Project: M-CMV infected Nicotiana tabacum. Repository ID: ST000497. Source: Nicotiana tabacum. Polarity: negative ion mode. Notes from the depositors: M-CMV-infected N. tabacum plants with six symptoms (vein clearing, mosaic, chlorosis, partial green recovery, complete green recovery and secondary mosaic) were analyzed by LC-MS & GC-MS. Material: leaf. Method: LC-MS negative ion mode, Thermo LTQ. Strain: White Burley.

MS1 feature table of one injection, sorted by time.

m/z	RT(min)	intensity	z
273.0	0.63	5.0e3	-
677.8	0.63	5.0e3	1
252.2	0.63	4.9e3	-
127.0	0.63	4.9e3	-
384.0	0.63	4.9e3	-
553.9	0.63	4.9e3	-
653.5	0.63	4.9e3	-
317.1	0.63	4.8e3	-
466.1	0.63	4.7e3	-
463.1	0.63	4.7e3	-
528.9	0.63	4.7e3	-
278.1	0.63	4.6e3	-
699.1	0.63	4.6e3	-
362.0	0.63	4.6e3	-
581.1	0.63	4.6e3	-
471.8	0.63	4.5e3	-
423.0	0.63	4.4e3	-
521.2	0.63	4.4e3	-
552.0	0.63	4.3e3	-
672.1	0.63	4.3e3	-
680.8	0.63	4.2e3	-
518.1	0.63	4.2e3	-
492.8	0.63	4.0e3	-
199.0	0.63	4.0e3	-
436.0	0.63	3.8e3	-
631.9	0.63	3.8e3	-
258.0	0.63	3.8e3	-
480.0	0.63	3.8e3	-
329.0	0.63	3.6e3	-
800.4	0.63	3.6e3	-
555.0	0.63	3.5e3	-
461.0	0.63	3.5e3	-
308.0	0.63	3.5e3	-
624.9	0.63	3.4e3	-
638.3	0.63	3.4e3	-
217.0	0.63	3.4e3	-
350.1	0.63	3.3e3	-
899.1	0.63	3.0e3	-
484.0	0.63	2.9e3	-
525.0	0.63	5.7e3	-
139.9	0.63	5.7e3	-
664.7	0.63	5.6e3	-
194.0	0.63	5.5e3	-
254.0	0.63	5.5e3	-
607.9	0.63	5.4e3	-
523.0	0.63	5.3e3	-
557.0	0.63	5.3e3	-
562.7	0.63	5.3e3	-
644.7	0.63	5.0e3	-
451.9	0.63	4.9e3	-
535.5	0.63	4.9e3	-
724.6	0.63	4.9e3	-
807.7	0.63	4.6e3	-
645.7	0.63	4.6e3	-
488.9	0.63	4.5e3	-
737.6	0.63	4.5e3	-
313.0	0.63	4.5e3	-
293.9	0.63	4.4e3	-
476.9	0.63	4.3e3	-
427.9	0.63	4.2e3	-
763.7	0.63	4.2e3	1
586.9	0.63	4.2e3	-
516.9	0.63	4.1e3	-
495.8	0.63	4.1e3	-
436.9	0.63	4.1e3	-
895.8	0.63	4.0e3	-
525.9	0.63	3.9e3	-
506.0	0.63	3.9e3	-
256.9	0.63	3.9e3	-
450.9	0.63	3.8e3	-
460.0	0.63	3.8e3	-
654.4	0.63	3.7e3	-
727.8	0.63	3.7e3	-
320.9	0.63	3.5e3	-
284.0	0.63	3.3e3	-
546.8	0.63	3.3e3	-
572.6	0.63	3.2e3	-
319.0	0.63	3.2e3	-
491.8	0.63	3.1e3	-
420.9	0.63	3.1e3	-
835.1	0.63	3.1e3	-
234.1	0.63	2.9e3	-
635.6	0.63	2.9e3	-
573.9	0.64	5.8e3	-
627.8	0.64	5.6e3	-
738.3	0.64	5.6e3	-
639.8	0.64	5.5e3	-
276.0	0.64	5.5e3	-
708.7	0.64	5.1e3	-
687.9	0.64	4.9e3	-
322.0	0.64	4.7e3	-
617.6	0.64	4.6e3	-
424.0	0.64	4.4e3	-
711.6	0.64	4.3e3	-
713.4	0.64	4.2e3	-
506.9	0.64	4.1e3	-
792.8	0.64	4.1e3	-
175.9	0.64	4.1e3	-
745.8	0.64	4.0e3	1
625.8	0.64	3.9e3	-
858.5	0.64	3.8e3	-
638.9	0.64	3.8e3	-
475.9	0.64	3.8e3	-
611.9	0.64	3.8e3	-
534.0	0.64	3.8e3	-
590.7	0.64	3.8e3	-
812.7	0.64	3.8e3	-
777.5	0.64	3.8e3	-
588.1	0.64	3.7e3	-
805.7	0.64	3.7e3	-
791.9	0.64	3.7e3	-
789.1	0.64	3.7e3	-
543.9	0.64	3.5e3	-
596.5	0.64	3.5e3	-
616.8	0.64	3.5e3	-
873.4	0.64	3.5e3	-
521.9	0.64	3.5e3	-
610.0	0.64	3.4e3	-
422.0	0.64	3.4e3	-
659.0	0.64	3.4e3	-
615.6	0.64	3.1e3	-
722.6	0.64	3.1e3	-
815.9	0.64	3.1e3	-
542.6	0.64	3.1e3	-
784.7	0.64	3.1e3	-
761.7	0.64	3.0e3	-
882.3	0.64	3.0e3	-
715.7	0.64	2.9e3	-
691.9	0.64	2.9e3	-
538.7	0.65	5.8e3	-
743.9	0.65	5.5e3	-
717.8	0.65	5.4e3	-
474.7	0.65	5.2e3	-
695.8	0.65	5.2e3	-
755.6	0.65	5.1e3	1
504.8	0.65	5.0e3	-
806.6	0.65	5.0e3	-
751.7	0.65	4.8e3	-
540.7	0.65	4.8e3	-
780.8	0.65	4.6e3	1
499.9	0.65	4.5e3	-
941.5	0.65	4.5e3	-
575.7	0.65	4.3e3	-
778.6	0.65	4.2e3	-
605.1	0.65	4.2e3	-
614.8	0.65	4.1e3	-
613.7	0.65	3.7e3	-
612.9	0.65	3.6e3	-
576.7	0.65	3.6e3	-
943.0	0.65	3.6e3	1
673.2	0.65	3.5e3	-
762.4	0.65	3.5e3	-
765.8	0.65	3.4e3	-
320.0	0.65	3.2e3	-
978.9	0.65	3.1e3	-
820.9	0.65	3.1e3	-
817.7	0.65	3.0e3	-
282.1	0.65	3.0e3	-
842.8	0.65	2.9e3	-
605.8	0.65	5.6e3	-
741.9	0.65	5.6e3	-
300.9	0.65	5.6e3	-
130.1	0.65	5.3e3	-
565.0	0.65	5.2e3	-
871.6	0.65	4.5e3	-
619.0	0.65	4.4e3	-
889.7	0.65	4.3e3	-
725.7	0.65	4.2e3	-
945.4	0.65	4.2e3	-
972.4	0.65	4.1e3	-
754.7	0.65	3.4e3	-
974.7	0.65	3.4e3	-
811.9	0.65	3.3e3	-
837.7	0.65	3.2e3	-
789.6	0.65	3.1e3	-
978.0	0.65	2.5e3	-
486.9	0.66	4.9e3	-
450.1	0.66	4.7e3	-
686.8	0.66	4.4e3	-
749.5	0.66	3.9e3	-
813.9	0.66	3.8e3	-
796.7	0.66	3.5e3	-
952.3	0.66	3.3e3	-
826.7	0.66	3.1e3	-
930.4	0.66	3.1e3	-
803.3	0.66	2.9e3	-
588.8	0.66	2.9e3	-
933.2	0.66	1.9e3	-
597.1	0.67	5.6e3	-
509.9	0.67	5.5e3	-
385.9	0.67	5.4e3	-
665.2	0.67	5.0e3	-
595.1	0.67	4.4e3	-
280.0	0.67	4.2e3	-
793.9	0.67	3.6e3	-
771.7	0.67	3.5e3	-
750.7	0.67	3.2e3	-
898.3	0.67	3.2e3	-
795.8	0.67	2.7e3	-
843.5	0.67	2.7e3	-
